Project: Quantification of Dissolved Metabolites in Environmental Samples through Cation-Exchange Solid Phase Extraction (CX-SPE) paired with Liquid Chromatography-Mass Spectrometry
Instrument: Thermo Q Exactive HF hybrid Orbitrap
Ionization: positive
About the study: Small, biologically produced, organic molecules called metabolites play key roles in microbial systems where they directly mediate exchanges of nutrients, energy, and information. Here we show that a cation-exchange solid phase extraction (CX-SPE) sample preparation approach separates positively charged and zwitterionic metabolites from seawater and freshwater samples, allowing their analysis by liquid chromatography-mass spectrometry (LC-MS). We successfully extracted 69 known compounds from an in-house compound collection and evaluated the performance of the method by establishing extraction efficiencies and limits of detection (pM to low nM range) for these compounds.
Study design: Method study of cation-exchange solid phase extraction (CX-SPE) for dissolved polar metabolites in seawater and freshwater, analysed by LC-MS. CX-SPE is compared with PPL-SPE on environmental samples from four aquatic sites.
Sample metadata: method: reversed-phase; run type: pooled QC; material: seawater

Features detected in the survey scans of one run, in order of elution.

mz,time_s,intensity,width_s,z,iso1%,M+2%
429.319,633,1.1e5,4,-,-,-
101.980,633,8.0e4,10,-,-,-
460.291,633,6.6e4,3,-,-,-
151.097,633,6.3e4,3,-,-,-
341.267,633,5.5e4,3,-,-,-
380.337,633,4.0e5,3,1,20,-
437.215,633,1.7e5,4,1,26,-
336.311,633,1.7e5,4,1,25,-
311.164,633,1.4e5,3,1,24,-
122.539,633,6.8e4,15,-,-,-
214.070,633,6.7e4,4,-,-,-
247.607,633,5.8e4,4,-,-,-
199.112,633,5.8e4,4,-,-,-
363.311,633,9.7e4,4,-,-,-
122.556,633,6.9e4,19,-,-,-
102.092,633,1.2e5,5,-,-,-
269.190,634,1.5e5,4,1,20,-
95.050,634,2.2e5,14,-,-,-
332.965,634,5.6e4,13,-,-,-
188.564,635,2.8e5,7,-,-,-
288.232,635,1.7e5,4,1,21,-
102.092,635,1.5e5,5,-,-,-
269.248,635,6.4e4,5,-,-,-
124.041,635,1.2e5,12,-,-,-
453.257,636,9.5e4,4,1,33,-
233.194,636,4.3e5,3,1,12,-
111.021,637,3.7e5,35,-,-,-
232.081,638,7.4e4,6,-,-,-
486.192,638,6.3e4,8,-,-,-
301.141,638,1.6e5,6,1,21,-
105.034,638,1.0e5,8,-,-,-
480.336,638,9.2e4,5,2,79,-
502.349,638,7.1e4,6,2,50,-
388.212,639,4.2e5,7,1,21,-
343.154,639,4.1e5,7,1,23,-
360.181,639,3.4e5,6,1,22,-
324.217,639,1.3e5,6,-,-,-
600.469,639,6.9e4,3,-,-,-
214.070,639,5.8e4,2,-,-,-
95.050,639,2.0e5,15,-,-,-
220.597,639,5.7e4,6,-,-,-
219.607,640,1.1e5,3,-,-,-
458.322,640,9.7e4,5,-,-,-
277.180,640,1.5e5,3,-,-,-
556.443,640,7.7e4,5,-,-,-
181.015,640,6.0e4,13,-,-,-
102.041,641,1.4e5,20,-,-,-
512.417,641,1.2e5,4,-,-,-
436.309,641,6.4e4,7,2,71,-
468.390,641,1.6e5,3,1,24,-
122.556,641,7.9e4,20,-,-,-
205.086,641,7.2e4,5,-,-,-
312.269,641,5.8e4,36,-,-,-
271.206,641,2.5e5,3,1,16,-
228.232,641,9.9e4,4,-,-,-
424.364,642,1.8e5,4,1,31,-
285.112,642,9.4e4,5,-,-,-
678.479,642,6.7e4,5,1,51,-
722.506,642,5.6e4,6,1,56,-
114.017,643,3.4e5,354,-,-,-
380.337,643,2.1e5,3,1,23,-
319.285,643,1.4e5,3,-,-,-
363.311,643,8.7e4,3,-,-,-
341.267,643,5.8e4,3,-,-,-
336.311,643,2.0e5,3,1,20,-
634.453,643,8.4e4,5,1,34,-
546.401,644,8.8e4,6,-,-,-
590.427,644,8.7e4,6,1,34,-
275.258,644,1.0e5,3,-,-,-
475.298,644,7.4e4,3,-,-,-
347.212,645,3.8e5,3,1,23,-
188.564,645,3.0e5,7,-,-,-
102.028,645,1.6e5,9,-,-,-
122.539,645,8.8e4,6,-,-,-
292.285,645,6.8e4,3,-,-,-
232.094,645,5.7e4,4,-,-,-
211.581,645,6.8e4,3,2,43,-
228.630,646,6.9e4,6,-,-,-
458.348,646,1.1e5,6,1,35,-
502.374,646,1.0e5,6,1,31,-
331.225,646,6.9e4,7,-,-,-
420.290,647,1.3e5,3,1,32,-
121.065,647,5.6e4,9,-,-,-
124.041,647,1.1e5,8,-,-,-
375.251,647,7.5e4,6,-,-,-
208.117,647,7.4e4,6,-,-,-
370.296,648,2.2e5,6,1,24,-
414.322,648,1.6e5,6,-,-,-
281.168,648,9.9e4,3,-,-,-
238.199,648,9.0e4,3,-,-,-
332.295,648,1.4e5,9,-,-,-
102.092,649,1.5e5,15,-,-,-
326.269,649,8.5e4,6,-,-,-
388.306,649,6.3e4,4,-,-,-
360.275,649,3.8e5,5,1,19,-
333.106,649,1.2e5,4,1,22,-
365.230,649,8.8e4,5,-,-,-
305.248,649,6.2e4,4,-,-,-
371.102,649,1.2e5,3,1,27,-
411.094,649,3.5e5,3,1,20,17
297.083,649,2.4e5,3,-,-,-
223.064,649,1.9e5,3,-,-,-
406.139,649,1.7e5,3,-,-,-
434.170,649,1.5e5,3,1,25,-
232.128,649,6.8e4,6,-,-,-
234.546,649,5.5e4,3,-,-,-
190.072,650,1.2e5,2,-,-,-
548.244,650,6.1e4,6,-,-,-
102.028,650,1.4e5,2,-,-,-
122.539,650,8.5e4,8,-,-,-
199.169,650,5.8e4,4,-,-,-
267.175,651,2.2e5,4,1,21,-
570.458,652,1.5e5,3,1,33,-
254.248,652,7.1e4,3,-,-,-
614.484,652,5.8e4,5,-,-,-
95.050,652,2.0e5,9,-,-,-
526.432,653,4.1e5,3,1,33,-
188.564,653,3.1e5,10,-,-,-
232.170,653,7.5e4,3,-,-,-
393.305,653,5.6e4,8,-,-,-
123.545,653,1.7e5,331,-,-,-
330.337,653,7.0e4,6,-,-,-
101.980,653,5.6e4,4,-,-,-
487.361,654,7.9e4,5,-,-,-
465.379,654,5.6e4,4,-,-,-
332.965,655,2.7e5,4,1,14,18
205.086,655,2.5e5,3,1,15,-
217.075,655,7.8e4,3,-,-,-
330.170,655,7.2e4,3,-,-,-
101.768,655,5.9e4,10,-,-,-
102.301,655,5.6e4,8,-,-,-
397.096,655,5.6e4,3,-,-,-
190.050,655,2.4e5,4,-,-,-
343.097,655,1.2e5,3,-,-,-
421.353,655,9.7e4,4,-,-,-
121.029,655,6.5e4,3,-,-,-
443.335,655,1.5e5,5,1,28,-
412.249,655,1.3e5,3,1,44,-
102.028,655,1.2e5,14,-,-,-
271.206,655,9.8e4,4,-,-,-
351.100,655,9.4e4,3,-,-,-
283.263,656,3.1e5,4,1,22,-
297.243,656,2.9e5,6,1,17,-
223.033,656,6.5e4,26,-,-,-
265.253,656,6.1e4,4,-,-,-
109.522,656,1.3e5,310,-,-,-
231.654,656,7.0e4,4,-,-,-
422.384,656,6.6e4,4,-,-,-
195.123,656,6.3e4,3,-,-,-
377.326,657,1.9e5,4,1,21,-
124.041,657,1.1e5,5,-,-,-
399.309,657,8.8e4,4,-,-,-
151.097,657,6.8e4,5,-,-,-
350.327,657,3.9e5,4,1,20,-
303.232,657,9.5e4,7,-,-,-
378.358,657,5.7e4,3,-,-,-
102.092,658,1.6e5,5,-,-,-
355.282,658,1.3e5,4,1,19,-
269.190,658,1.1e5,6,1,21,-
181.015,658,7.0e4,16,-,-,-
140.015,658,1.0e5,314,-,-,-
333.300,658,6.9e4,6,-,-,-
329.211,658,1.2e5,3,1,28,-
458.275,659,6.0e4,4,-,-,-
188.564,659,3.0e5,5,-,-,-
311.256,660,8.0e4,3,-,-,-
111.021,660,3.7e5,14,-,-,-
102.092,660,1.4e5,6,-,-,-
279.232,660,1.9e5,12,-,-,-
210.104,660,8.6e4,3,-,-,-
173.133,661,3.3e5,3,1,15,-
388.270,661,2.7e5,5,1,16,-
467.222,661,2.7e5,3,1,25,-
95.050,661,1.9e5,3,-,-,-
230.617,661,1.2e5,4,2,28,-
251.131,661,1.0e5,3,2,30,-
299.201,661,9.0e4,6,-,-,-
421.217,661,5.8e4,3,-,-,-
424.180,661,5.8e4,3,-,-,-
208.622,661,3.3e5,3,2,26,-
255.211,661,3.1e5,3,1,20,-
231.625,661,3.0e5,3,2,27,-
462.243,661,1.4e5,3,1,34,-
211.112,661,1.2e5,2,-,-,-
124.041,661,1.1e5,6,-,-,-
325.238,661,8.7e4,5,-,-,-
393.225,661,8.0e4,5,-,-,-
223.636,661,6.8e4,3,-,-,-
301.216,661,8.0e4,4,-,-,-
330.337,662,1.4e5,4,1,27,-
188.564,662,2.6e5,3,-,-,-
393.305,662,1.4e5,4,1,24,-
94.546,662,1.4e5,26,-,-,-
102.041,662,1.4e5,30,-,-,-
271.206,662,8.0e4,6,-,-,-
496.306,664,7.7e4,7,-,-,-
540.333,664,5.6e4,7,-,-,-
188.564,664,2.8e5,2,-,-,-
95.050,664,1.7e5,3,-,-,-
209.077,664,1.5e5,14,-,-,-
125.046,664,7.5e4,25,-,-,-
102.092,664,1.4e5,2,-,-,-
414.304,665,9.3e4,8,-,-,-
331.227,665,5.7e4,5,-,-,-
95.050,666,1.9e5,3,-,-,-
188.564,666,2.8e5,3,-,-,-
452.280,667,1.8e5,7,1,33,-
102.028,667,1.2e5,3,-,-,-
122.539,667,7.4e4,28,-,-,-
408.254,668,3.3e5,7,1,30,-
255.232,668,6.7e4,5,-,-,-
307.294,668,1.7e5,9,-,-,-
181.014,668,6.0e4,2,-,-,-
436.285,668,6.5e4,3,-,-,-
122.556,669,7.8e4,13,-,-,-
109.042,669,7.5e4,9,-,-,-
124.041,670,1.1e5,35,-,-,-
102.092,670,1.3e5,2,-,-,-
364.227,672,2.3e5,3,1,30,-
102.027,672,9.9e4,4,-,-,-
299.258,673,3.2e5,6,1,25,-
95.050,673,2.0e5,8,-,-,-
223.033,673,6.1e4,12,-,-,-
414.304,673,1.1e5,5,1,27,-
230.646,673,5.9e4,6,-,-,-
326.284,673,5.8e4,36,-,-,-
181.014,674,7.0e4,7,-,-,-
301.216,674,2.2e5,3,1,24,-
496.421,674,1.4e5,3,1,31,-
430.281,676,6.1e4,5,-,-,-
452.395,676,1.9e5,4,1,28,-
122.556,676,7.0e4,10,-,-,-
102.092,677,1.6e5,17,-,-,-
95.050,678,1.7e5,4,-,-,-
408.369,678,2.8e5,4,1,23,-
395.241,678,1.5e5,6,-,-,-
188.563,679,2.6e5,3,-,-,-
247.133,679,1.2e5,7,2,33,-
141.014,679,1.0e5,354,-,-,-
391.342,679,6.6e4,4,-,-,-
181.014,679,6.5e4,3,-,-,-
364.342,680,1.9e5,3,1,19,-
305.248,680,8.3e4,4,-,-,-
369.298,680,5.8e4,3,-,-,-
303.232,681,4.7e5,3,1,22,-
348.290,681,1.6e5,3,1,22,-
102.027,681,1.2e5,10,-,-,-
320.259,681,1.2e5,3,-,-,-
281.248,681,7.3e4,17,-,-,-
327.253,682,3.8e5,4,1,21,-
188.563,682,2.6e5,4,-,-,-
94.546,682,1.2e5,5,-,-,-
448.291,682,7.3e4,3,-,-,-
263.237,682,7.2e4,7,-,-,-
403.233,682,2.5e5,3,1,22,-
425.215,682,9.2e4,2,-,-,-
181.014,683,6.8e4,5,-,-,-
188.563,683,2.5e5,2,-,-,-
340.264,683,2.0e5,3,1,28,-
223.033,683,5.9e4,13,-,-,-
111.021,684,4.0e5,18,-,-,-
102.027,685,1.0e5,5,-,-,-
122.556,685,6.0e4,3,-,-,-
253.146,686,7.4e4,3,-,-,-
188.563,686,2.5e5,2,-,-,-
257.227,686,1.4e5,4,1,23,-
232.633,686,6.2e4,3,-,-,-
95.050,686,1.8e5,19,-,-,-
226.146,687,1.9e5,3,2,30,-
331.285,688,1.2e5,4,-,-,-
415.237,688,8.3e4,3,-,-,-
246.659,688,3.8e5,3,2,33,-
181.048,688,2.0e5,386,-,-,-
188.564,689,2.6e5,3,-,-,-
111.021,689,4.2e5,9,-,-,-
102.028,690,1.2e5,6,-,-,-
102.092,690,1.4e5,2,-,-,-
122.556,690,8.6e4,6,-,-,-
280.264,691,8.1e4,4,-,-,-
102.092,691,1.3e5,2,-,-,-
114.559,692,1.4e5,252,-,-,-
181.014,692,6.6e4,4,-,-,-
223.033,694,5.8e4,3,-,-,-
256.264,694,4.2e5,3,1,18,-
188.564,694,2.7e5,7,-,-,-
116.015,694,1.4e5,322,-,-,-
386.125,694,5.9e4,3,-,-,-
181.014,694,6.4e4,3,-,-,-
336.326,695,1.0e5,4,-,-,-
285.222,696,2.8e5,7,-,-,-
102.092,696,1.4e5,8,-,-,-
213.011,696,6.0e4,214,-,-,-
111.021,697,3.7e5,6,-,-,-
94.546,697,1.4e5,6,-,-,-
188.564,698,2.7e5,4,-,-,-
286.225,698,6.4e4,7,-,-,-
317.940,698,6.0e4,42,-,-,-
223.034,698,5.8e4,6,-,-,-
124.042,698,9.1e4,3,-,-,-
181.014,698,7.3e4,4,-,-,-
102.041,699,1.4e5,18,-,-,-
270.279,700,2.8e5,3,1,19,-
95.050,700,1.5e5,2,-,-,-
309.908,700,7.7e4,121,-,-,-
214.110,700,6.2e4,4,-,-,-
282.279,701,7.9e4,3,-,-,-
188.563,701,2.4e5,1,-,-,-
102.028,701,1.3e5,16,-,-,-
476.280,702,9.0e4,6,-,-,-
95.050,702,1.5e5,2,-,-,-
124.041,702,9.9e4,5,-,-,-
305.248,703,1.6e5,5,1,21,-
101.768,703,5.9e4,16,-,-,-
296.971,705,3.4e5,552,-,-,-
181.015,705,7.9e4,7,-,-,-
340.300,705,5.8e4,35,-,-,-
111.021,705,4.1e5,6,-,-,-
102.092,705,1.4e5,12,-,-,-
480.158,706,3.8e5,3,1,38,21
463.131,706,3.4e5,3,1,32,21
508.189,706,1.3e5,3,-,-,-
223.064,706,1.1e5,2,-,-,-
371.102,706,9.9e4,3,-,-,-
485.113,706,1.8e5,3,1,36,21
445.121,706,1.1e5,3,1,31,22
297.083,706,1.1e5,3,-,-,-
307.911,707,8.3e4,159,-,-,-
188.564,707,2.8e5,1,-,-,-
420.290,708,9.2e4,4,1,33,-
283.263,708,4.8e5,4,1,20,-
188.564,708,2.5e5,4,-,-,-
265.253,708,1.2e5,3,-,-,-
124.041,709,9.0e4,7,-,-,-
95.050,711,1.5e5,2,-,-,-
181.014,711,7.1e4,6,-,-,-
403.306,712,2.1e5,3,1,25,-
448.364,712,1.5e5,3,1,28,-
171.138,712,2.8e5,3,1,8,-
102.028,712,1.3e5,2,-,-,-
122.539,712,7.8e4,4,-,-,-
214.069,712,6.3e4,2,-,-,-
111.021,713,3.9e5,3,-,-,-
102.041,713,1.4e5,20,-,-,-
122.556,713,9.0e4,13,-,-,-
214.110,713,6.6e4,5,-,-,-
223.033,713,5.9e4,22,-,-,-
102.092,714,1.4e5,2,-,-,-
95.050,714,1.5e5,5,-,-,-
282.279,715,3.5e5,4,1,18,-
352.321,716,1.8e5,4,1,24,-
270.279,716,1.3e5,4,1,19,-
181.014,716,7.7e4,3,-,-,-
102.092,717,1.3e5,4,-,-,-
188.563,717,2.6e5,3,-,-,-
326.306,718,9.4e4,3,-,-,-
377.248,719,2.0e5,3,1,20,-
122.539,719,6.9e4,12,-,-,-
95.050,719,1.5e5,6,-,-,-
353.121,719,9.6e4,3,-,-,-
94.546,720,1.4e5,24,-,-,-
188.564,720,2.6e5,4,-,-,-
102.092,720,1.4e5,3,-,-,-
181.014,720,7.4e4,2,-,-,-
124.041,721,1.0e5,17,-,-,-
423.243,721,8.3e4,3,1,31,-
286.942,722,2.3e5,399,-,-,-
181.014,722,7.9e4,3,-,-,-
451.275,722,1.6e5,5,1,39,-
102.092,722,1.3e5,1,-,-,-
354.316,722,5.8e4,37,-,-,-
101.980,723,6.0e4,7,-,-,-
188.563,723,2.8e5,2,-,-,-
181.014,724,7.5e4,2,-,-,-
111.021,724,4.4e5,22,-,-,-
91.030,724,1.7e5,117,-,-,-
95.050,725,1.6e5,2,-,-,-
260.675,725,4.5e5,3,2,33,-
240.162,725,3.5e5,3,2,27,-
356.316,725,1.1e5,4,1,28,-
367.246,725,8.1e4,3,-,-,-
443.268,726,8.8e4,3,1,34,-
359.316,726,1.8e5,3,1,26,-
109.023,726,3.2e5,384,-,-,-
102.092,726,1.4e5,9,-,-,-
181.014,727,7.3e4,2,-,-,-
479.096,728,1.4e5,10,1,33,-
209.987,728,1.0e5,462,-,-,-
122.556,728,6.1e4,5,-,-,-
95.050,729,1.3e5,6,-,-,-
181.014,729,6.9e4,2,-,-,-
223.033,729,5.9e4,13,-,-,-
209.043,730,2.9e5,417,-,-,-
102.041,730,9.4e4,6,-,-,-
308.295,731,1.1e5,4,1,26,-
124.041,731,8.7e4,8,-,-,-
211.985,731,6.8e4,447,-,-,-
354.337,731,1.5e5,4,1,24,-
336.326,731,6.3e4,5,-,-,-
377.229,732,6.6e4,3,-,-,-
102.092,733,1.3e5,3,-,-,-
